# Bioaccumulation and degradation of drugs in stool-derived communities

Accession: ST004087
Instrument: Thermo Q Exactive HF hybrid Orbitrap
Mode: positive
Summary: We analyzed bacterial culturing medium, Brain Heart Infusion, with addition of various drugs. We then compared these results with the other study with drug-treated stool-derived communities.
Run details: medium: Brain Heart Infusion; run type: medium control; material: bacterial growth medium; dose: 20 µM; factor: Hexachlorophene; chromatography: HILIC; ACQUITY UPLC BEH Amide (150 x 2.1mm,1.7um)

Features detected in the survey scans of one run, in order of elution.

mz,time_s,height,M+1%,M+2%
242.2844,25,1.5e6,-,-
102.0553,25,1.5e6,-,-
305.2184,25,1.4e6,-,-
230.1178,25,1.4e6,-,-
146.0601,25,1.4e6,-,-
105.0702,25,1.3e6,-,-
194.1176,25,1.3e6,-,-
267.1705,25,1.2e6,-,-
182.1176,25,1.2e6,-,-
311.0690,25,1.2e6,-,-
418.2338,25,1.2e6,-,-
226.0121,25,1.1e6,-,-
215.1179,25,1.1e6,-,-
450.3789,25,1.1e6,-,-
208.0970,25,1.0e6,-,-
223.1441,25,9.6e5,-,-
174.0914,25,9.1e5,-,-
117.0913,25,8.5e5,-,-
198.1126,25,8.2e5,-,-
116.1072,25,7.8e5,-,-
301.1757,25,7.7e5,-,-
185.0921,25,7.7e5,-,-
243.1494,25,7.1e5,-,-
340.1658,25,7.1e5,-,-
201.1023,25,7.1e5,-,-
148.0758,25,6.9e5,-,-
208.1334,25,6.9e5,-,-
237.1597,25,6.8e5,-,-
246.1128,25,6.5e5,-,-
230.1752,25,6.4e5,-,-
186.0914,25,6.3e5,-,-
97.0651,25,6.2e5,-,-
148.0605,25,5.9e5,-,-
172.1332,25,5.7e5,-,-
128.1072,25,5.7e5,-,-
194.0813,25,5.5e5,-,-
162.0914,25,5.5e5,-,-
186.1489,25,5.5e5,-,-
157.0721,25,5.4e5,-,-
183.1017,25,5.3e5,-,-
234.1125,25,5.1e5,-,-
235.1078,25,4.7e5,-,-
202.1074,25,4.2e5,-,-
203.1179,25,4.1e5,-,-
226.1075,25,3.6e5,-,-
154.9903,26,4.6e6,-,-
305.8995,26,4.5e6,-,-
213.1598,26,3.4e6,-,-
231.1127,26,3.4e6,-,-
111.0205,26,3.2e6,-,-
116.1436,26,2.9e6,-,-
210.1126,26,2.9e6,-,-
224.0117,26,2.5e6,-,-
181.9884,26,2.5e6,-,-
393.1221,26,2.4e6,-,-
326.9202,26,2.4e6,-,-
207.1129,26,2.2e6,-,-
193.1337,26,2.1e6,-,-
110.5221,26,2.0e6,-,-
356.2545,26,2.0e6,-,-
274.2741,26,2.0e6,-,-
178.0864,26,1.8e6,-,-
453.3071,26,1.8e6,-,-
179.1180,26,1.7e6,-,-
166.0975,26,1.7e6,-,-
95.0607,26,1.7e6,-,-
256.1594,26,1.7e6,-,-
354.1114,26,1.6e6,-,-
261.1599,26,1.6e6,-,-
342.1814,26,1.5e6,-,-
120.0810,26,1.5e6,-,-
130.1591,26,1.5e6,-,-
168.1020,26,1.5e6,-,-
120.0446,26,1.4e6,-,-
158.0813,26,1.4e6,-,-
433.8195,26,1.4e6,-,-
219.1745,26,1.4e6,-,-
209.1286,26,1.3e6,-,-
285.8936,26,1.3e6,-,-
112.0182,26,1.3e6,-,-
301.2123,26,1.3e6,-,-
140.0707,26,1.2e6,-,-
219.1129,26,1.2e6,-,-
196.1334,26,1.2e6,-,-
166.1228,26,1.2e6,-,-
405.8244,26,1.2e6,-,-
253.1548,26,1.1e6,-,-
196.0970,26,1.1e6,-,-
317.2073,26,1.0e6,-,-
169.9774,26,9.9e5,-,-
246.8623,26,9.8e5,-,-
89.0601,26,9.8e5,-,-
136.0758,26,9.8e5,-,-
247.1440,26,9.8e5,-,-
173.0922,26,9.4e5,-,-
241.0971,26,9.3e5,-,-
327.9182,26,9.3e5,-,-
350.1003,26,9.2e5,-,-
332.9110,26,8.9e5,-,-
88.0761,26,8.5e5,-,-
289.8891,26,8.5e5,-,-
122.0602,26,8.4e5,-,-
191.1179,26,8.3e5,-,-
190.0863,26,8.2e5,-,-
221.1286,26,7.6e5,-,-
160.0970,26,7.4e5,-,-
212.1415,26,7.2e5,-,-
384.2128,26,7.0e5,-,-
271.2018,26,6.9e5,-,-
407.8248,26,6.8e5,-,-
361.0844,26,6.8e5,-,-
224.1283,26,6.6e5,-,-
177.1023,26,6.5e5,-,-
169.1336,26,6.5e5,-,-
252.1709,26,6.3e5,-,-
202.1439,26,6.3e5,-,-
109.5218,26,6.2e5,-,-
206.0813,26,5.7e5,-,-
181.9932,26,5.4e5,-,-
257.1286,26,5.0e5,-,-
179.0816,26,4.8e5,-,-
200.1646,26,4.6e5,-,-
505.7492,26,4.3e5,-,-
354.9321,26,4.1e5,-,-
386.0800,26,2.7e6,19,-
354.2388,26,1.4e6,-,-
287.1965,26,1.3e6,-,-
532.0106,26,9.7e5,-,-
65.0061,26,9.3e5,-,-
61.2815,26,8.1e5,-,-
307.9000,26,8.0e5,-,-
186.1126,26,7.8e5,-,-
169.0608,26,7.2e5,-,-
324.0644,26,5.9e5,-,-
61.2825,26,5.7e5,-,-
175.0867,26,5.6e5,-,-
283.1653,26,5.3e5,-,-
343.0584,26,5.2e5,-,-
124.0395,26,4.0e5,-,-
233.1286,26,4.0e5,-,-
142.1228,26,3.7e5,-,-
183.1129,27,3.4e6,-,-
83.0608,27,7.7e5,-,-
146.0812,27,7.4e5,-,-
91.0216,27,6.8e5,-,-
427.1065,27,6.8e5,-,-
170.0812,27,6.6e5,-,-
126.0551,27,5.7e5,-,-
107.0528,27,5.3e5,-,-
384.0641,27,5.3e5,-,-
226.1551,27,3.7e5,-,-
329.0254,27,4.6e6,14,-
370.0521,27,2.0e6,17,-
130.0864,27,1.0e6,-,-
192.1132,27,9.4e5,-,-
311.1963,27,8.8e5,-,-
160.0758,27,6.8e5,-,-
306.1214,27,5.8e5,-,-
215.1391,27,5.4e5,-,-
119.0606,27,5.2e5,-,-
189.1023,27,3.9e5,-,-
182.1290,27,3.9e5,-,-
174.0761,27,3.4e5,-,-
188.0931,27,3.3e6,12,-
220.1446,27,2.6e6,-,-
108.0811,27,2.2e6,-,-
124.0759,27,1.9e6,-,-
151.0867,27,1.7e6,-,-
133.0762,27,1.5e6,-,-
286.1551,27,6.2e5,-,-
127.0868,27,6.0e5,-,-
268.0507,27,6.0e5,-,-
358.1762,27,5.9e5,-,-
64.0163,27,4.9e5,-,-
336.0846,27,4.3e5,-,-
147.9838,27,4.0e5,-,-
325.1253,27,3.8e5,-,-
163.0867,27,3.8e5,-,-
106.0502,27,3.7e5,-,-
410.1713,27,3.6e5,-,-
122.0966,28,4.2e6,8,-
385.9257,28,1.9e6,13,14
188.0741,28,1.5e6,-,-
140.1071,28,1.0e6,-,-
201.9911,28,8.9e5,-,-
192.1020,28,8.7e5,-,-
379.1064,28,8.6e5,-,-
300.1707,28,8.0e5,-,-
198.1241,28,7.4e5,-,-
104.0709,28,7.1e5,-,-
360.0234,28,4.1e5,-,-
241.9959,28,3.4e5,-,-
90.0553,28,2.9e6,-,-
233.1034,28,1.5e6,-,-
61.0402,28,1.2e6,-,-
147.0917,28,5.7e5,-,-
427.0623,28,5.1e5,-,-
318.8868,28,4.6e5,-,-
163.0696,28,3.9e5,-,-
537.5354,28,3.7e5,-,-
87.1002,28,3.6e5,-,-
128.0708,28,2.5e6,-,-
74.0606,28,4.4e5,-,-
218.1541,28,4.2e5,-,-
255.0766,29,3.0e6,-,-
281.0221,29,2.7e6,11,16
239.9954,29,2.6e6,10,-
326.0794,29,1.7e6,18,-
201.1235,29,1.1e6,-,-
317.2073,29,9.7e5,-,-
158.1540,29,4.8e5,-,-
167.0897,29,3.8e5,-,-
100.1124,29,3.7e5,-,-
354.2388,29,1.5e6,-,-
194.1289,29,1.2e6,-,-
327.1914,29,1.2e6,-,-
315.1916,29,1.1e6,-,-
228.1232,29,1.1e6,-,-
297.0533,29,8.0e5,-,-
230.1751,29,7.6e5,-,-
384.3473,29,7.3e5,-,-
239.0115,29,4.7e5,-,-
276.1231,29,3.5e5,-,-
367.1064,29,3.4e5,-,-
301.1758,30,1.6e6,-,-
156.0656,30,5.1e5,-,-
442.9837,30,4.7e5,-,-
246.1126,30,3.6e5,-,-
458.1374,30,3.5e5,-,-
155.9743,30,1.4e6,-,-
303.0428,30,1.1e6,-,-
199.0011,30,8.9e5,-,-
216.1596,30,8.0e5,-,-
262.1075,30,4.7e5,-,-
269.1497,30,4.0e5,-,-
173.9849,30,3.9e5,-,-
207.1242,30,3.9e5,-,-
86.0969,30,4.5e6,-,-
197.0009,30,4.3e6,-,-
121.0762,30,1.9e6,-,-
133.1054,30,1.1e6,-,-
340.2234,30,9.9e5,-,-
264.1595,30,7.4e5,-,-
126.0915,30,7.0e5,-,-
407.9464,30,5.4e5,-,-
214.1439,30,4.6e5,-,-
164.0707,31,2.7e6,-,-
89.5071,31,1.1e6,-,-
206.1289,31,9.0e5,-,-
97.5147,31,3.5e5,-,-
182.9951,31,3.4e5,-,-
215.0849,31,1.2e6,-,-
112.0182,31,6.2e5,-,-
326.2076,31,6.2e5,-,-
60.0450,32,4.5e6,-,-
162.0663,32,4.3e6,-,-
257.1861,32,3.9e6,15,-
116.0708,32,2.0e6,-,-
271.2018,32,1.9e6,17,-
155.0816,32,1.8e6,-,-
111.0205,32,1.6e6,-,-
166.0975,32,1.2e6,-,-
239.1390,32,1.1e6,-,-
291.1704,32,7.8e5,-,-
226.1074,32,6.7e5,-,-
214.1071,32,6.6e5,-,-
150.0584,32,5.5e5,-,-
200.0918,32,5.0e5,-,-
356.2545,32,3.7e6,20,-
124.0871,32,3.6e6,8,-
188.1282,32,2.4e6,-,-
144.1020,32,2.1e6,-,-
185.1285,32,1.8e6,-,-
172.0969,32,1.3e6,-,-
342.2389,32,1.2e6,-,-
275.1390,32,1.2e6,-,-
98.0604,32,1.1e6,-,-
398.2288,32,1.0e6,-,-
158.1177,32,9.9e5,-,-
310.0486,32,9.0e5,-,-
390.2389,32,8.9e5,-,-
299.1602,32,8.6e5,-,-
300.1344,32,8.5e5,-,-
312.0641,32,8.1e5,-,-
324.1920,32,7.7e5,-,-
212.1282,32,7.4e5,-,-
343.2230,32,6.7e5,-,-
475.2587,32,6.6e5,-,-
287.1601,32,6.2e5,-,-
289.1758,32,5.8e5,-,-
410.2285,32,5.3e5,-,-
265.1549,32,5.0e5,-,-
99.5126,32,3.4e5,-,-
169.0972,32,3.1e6,-,-
285.1443,32,2.0e6,-,-
236.1282,32,1.9e6,21,-
452.1829,32,1.9e6,23,-
231.1165,32,1.7e6,-,-
230.1390,32,1.7e6,-,-
112.0760,32,1.6e6,-,-
227.0113,32,1.2e6,-,-
243.1704,32,1.0e6,-,-
171.1129,32,9.2e5,-,-
279.1705,32,7.9e5,-,-
185.0744,32,6.1e5,-,-
273.1447,32,5.8e5,-,-
229.1547,32,4.8e5,-,-
305.1862,32,4.6e5,-,-
222.1125,32,4.1e5,-,-
70.0657,32,3.9e5,-,-
313.1759,32,3.5e5,-,-
127.0504,32,3.4e5,-,-
277.1549,32,3.3e5,-,-
384.2131,33,4.3e6,21,-
152.0343,33,2.1e6,-,-
167.0816,33,2.1e6,-,-
169.0608,33,2.0e6,-,-
398.2650,33,8.2e5,-,-
116.0821,33,6.4e5,-,-
233.9883,33,5.7e5,-,-
213.1234,33,4.5e5,-,-
264.1236,33,4.4e5,-,-
289.1579,33,4.3e5,-,-
344.2278,33,4.3e5,-,-
321.1811,33,4.2e5,-,-
174.1126,33,4.0e5,-,-
360.1808,33,3.8e5,-,-
245.1492,33,3.7e5,-,-
101.0731,33,3.7e5,-,-
117.0060,33,3.9e6,-,-
128.5138,33,3.5e6,-,-
196.9567,33,3.0e6,-,-
217.9773,33,2.8e6,-,-
158.0635,33,2.0e6,-,-
301.2123,33,1.6e6,-,-
199.1442,33,1.0e6,-,-
232.0639,33,9.8e5,-,-
241.0270,33,9.7e5,-,-
239.1489,33,5.5e5,-,-
180.1131,33,5.4e5,-,-
329.2071,33,5.1e5,-,-
280.1271,33,5.1e5,-,-
295.1634,33,4.7e5,-,-
300.2018,33,4.7e5,-,-
437.2762,33,4.3e5,-,-
92.0373,33,4.2e5,-,-
311.1601,33,3.6e5,-,-
175.9827,34,2.1e6,-,-
273.1809,34,1.8e6,-,-
218.9759,34,4.9e5,-,-
252.1231,34,4.1e6,20,-
287.1966,34,4.0e6,-,-
126.4943,34,3.6e6,-,-
365.9029,34,2.6e6,-,-
147.0074,34,2.6e6,-,-
212.0918,34,1.6e6,-,-
324.8762,34,1.5e6,-,-
259.1655,34,1.1e6,-,-
184.0970,34,1.0e6,-,-
221.9732,34,3.1e6,-,-
97.0400,34,2.1e6,-,-
134.9564,34,1.5e6,-,-
308.1341,34,1.3e6,-,-
278.0144,34,1.0e6,-,-
178.0897,35,4.2e6,-,-
135.0554,35,1.3e6,-,-
63.0070,35,2.8e6,-,-
62.0190,35,3.7e6,-,-
145.9858,35,3.6e6,-,-
165.5012,35,3.2e6,-,-
402.8902,35,2.6e6,-,-
274.1836,35,1.6e6,-,-
260.9558,35,1.5e6,-,-
65.9941,36,2.6e6,-,-
319.1864,36,2.6e6,-,-
373.0076,36,2.3e6,-,-
161.0269,36,2.0e6,-,-
143.9902,36,1.9e6,-,-
254.9647,37,4.1e6,-,-
182.0812,37,1.6e6,-,-
62.9905,37,3.6e6,-,-
246.9313,37,1.9e6,-,-
255.9631,37,1.9e6,-,-
257.9632,37,4.4e6,-,-
156.9976,38,2.7e6,-,-
83.0166,38,1.8e6,-,-
146.0602,38,2.8e6,-,-
154.0863,39,4.4e6,-,-
305.1708,39,3.5e6,-,-
162.0775,39,3.0e6,-,-
160.0970,39,2.7e6,-,-
453.3072,39,1.9e6,-,-
115.0504,39,2.0e6,-,-
147.0074,39,1.7e6,-,-
88.9934,39,1.0e6,-,-
140.0706,40,3.1e6,-,-
204.1232,40,2.7e6,-,-
259.1653,40,1.8e6,-,-
274.1839,40,1.1e6,-,-
174.1126,40,1.0e6,-,-
